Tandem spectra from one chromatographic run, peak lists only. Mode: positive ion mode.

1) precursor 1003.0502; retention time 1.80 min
243.0512 : 29
397.8990 : 30
423.1713 : 33
431.9406 : 48
433.9366 : 26
482.9751 : 50
488.7833 : 43
519.5103 : 45
526.0127 : 33
532.9184 : 39
534.0354 : 46
539.5225 : 48
590.9559 : 46
641.8635 : 29
666.9156 : 36
678.0063 : 26
680.4597 : 22
688.7288 : 43
752.9395 : 32
793.1756 : 32
799.8652 : 26
813.0734 : 34
876.5480 : 32
876.9547 : 48
881.4395 : 58
885.2488 : 35
922.0280 : 25
943.9934 : 100
944.0829 : 28
944.4560 : 25
944.9566 : 33
944.9738 : 28
945.0494 : 24
946.7938 : 43
949.7846 : 31
968.0140 : 48

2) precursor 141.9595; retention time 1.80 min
82.0293 : 62
95.0816 : 42
97.0811 : 63
97.1007 : 45
97.9793 : 49
113.9626 : 32
115.9599 : 38
125.0975 : 100
126.9657 : 49

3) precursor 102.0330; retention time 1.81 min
79.0160 : 33
80.0245 : 22
88.0232 : 100
89.0255 : 22
90.0650 : 5
91.0272 : 21
97.0296 : 43
99.8995 : 7
100.0309 : 6

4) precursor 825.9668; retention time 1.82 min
245.8922 : 19
247.8810 : 13
258.9788 : 15
303.9756 : 14
327.1209 : 18
335.0113 : 19
342.9146 : 15
356.1114 : 21
356.8855 : 16
357.8891 : 19
362.8998 : 15
386.9626 : 17
436.4650 : 14
453.0302 : 16
453.9456 : 15
469.9299 : 18
581.9363 : 19
582.9183 : 16
582.9567 : 16
583.9133 : 23
634.7235 : 20
657.0432 : 15
673.1696 : 20
675.9246 : 13
677.1877 : 14
677.9751 : 22
679.4009 : 20
693.9196 : 20
693.9697 : 24
695.9185 : 14
726.5147 : 18
754.7917 : 17
806.3397 : 20
822.0114 : 12
822.9889 : 14
825.9677 : 100

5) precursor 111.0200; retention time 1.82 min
81.5208 : 57
88.0050 : 42
90.5284 : 41
92.3649 : 15
98.5145 : 69
99.5090 : 45
99.5310 : 53
99.8160 : 10
100.0120 : 42
100.5111 : 53
100.6049 : 18
108.5169 : 100

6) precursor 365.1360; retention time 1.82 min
155.0714 : 51
165.9370 : 5
168.0433 : 38
168.9940 : 35
177.1466 : 45
181.0752 : 58
184.2383 : 11
185.0794 : 39
205.0755 : 50
211.0985 : 35
226.2767 : 48
248.1443 : 33
275.0388 : 32
291.1403 : 38
301.1508 : 25
303.1400 : 53
321.1266 : 20
326.1569 : 20
335.0732 : 39
338.2318 : 41
341.4053 : 64
342.0418 : 57
342.8483 : 39
343.1985 : 54
343.9030 : 32
346.1211 : 25
354.9968 : 28
359.1675 : 28
363.2146 : 38
365.1407 : 100

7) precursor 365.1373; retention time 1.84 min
167.0591 : 33
176.0278 : 31
180.9493 : 27
183.0973 : 49
193.1582 : 29
207.0667 : 5
225.0449 : 15
229.0784 : 26
251.1188 : 22
288.0378 : 21
317.1941 : 23
321.1425 : 37
321.1799 : 24
336.0720 : 28
337.2003 : 17
341.2176 : 24
350.2541 : 3
360.2544 : 13
360.8553 : 21
363.2138 : 25
363.2599 : 23
363.2979 : 6
365.1410 : 100

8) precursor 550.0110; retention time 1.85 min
95.0058 : 60
135.0815 : 40
139.0376 : 49
193.0614 : 50
210.9278 : 46
212.9356 : 52
216.9622 : 61
222.9688 : 40
244.9162 : 35
259.0619 : 56
287.0862 : 37
294.0952 : 42
299.9224 : 36
324.8067 : 36
331.1067 : 40
335.1860 : 40
352.2571 : 50
365.1780 : 49
373.9199 : 52
381.9441 : 54
384.4531 : 57
391.2218 : 38
393.8636 : 35
407.1219 : 46
413.2688 : 45
482.4893 : 45
507.0475 : 35
519.0110 : 64
525.9758 : 45
526.9825 : 100
527.9931 : 63
536.9871 : 54
537.4874 : 48
538.0023 : 35
539.4850 : 42
539.9773 : 46

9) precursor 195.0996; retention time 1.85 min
110.9823 : 46
128.9512 : 36
129.9771 : 31
135.0861 : 52
136.0756 : 47
147.0489 : 34
150.0494 : 49
151.0066 : 59
154.9697 : 37
155.0738 : 26
155.9797 : 43
157.1950 : 16
166.0317 : 77
177.0962 : 71
184.0438 : 71
195.0967 : 100

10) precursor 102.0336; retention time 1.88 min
78.9952 : 6
79.0195 : 75
88.0235 : 100
97.0279 : 32

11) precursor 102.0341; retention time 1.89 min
79.0183 : 82
88.0226 : 100
102.0313 : 43

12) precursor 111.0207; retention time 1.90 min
77.8917 : 60
87.0031 : 100
88.0226 : 87
90.0008 : 76
97.0105 : 73
97.0282 : 69
99.0158 : 85
100.0130 : 87
100.0328 : 76
101.0306 : 43
101.1306 : 25
102.0051 : 62
105.0139 : 62
106.0382 : 81
108.0086 : 24

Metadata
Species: Homo sapiens
Instrument: maXis
Method: maXis Impact, ESI positive
Extract: ethanol-water (1:1)
Material: phone surface swab
Time: 4 months after first collection (Time2)
Study: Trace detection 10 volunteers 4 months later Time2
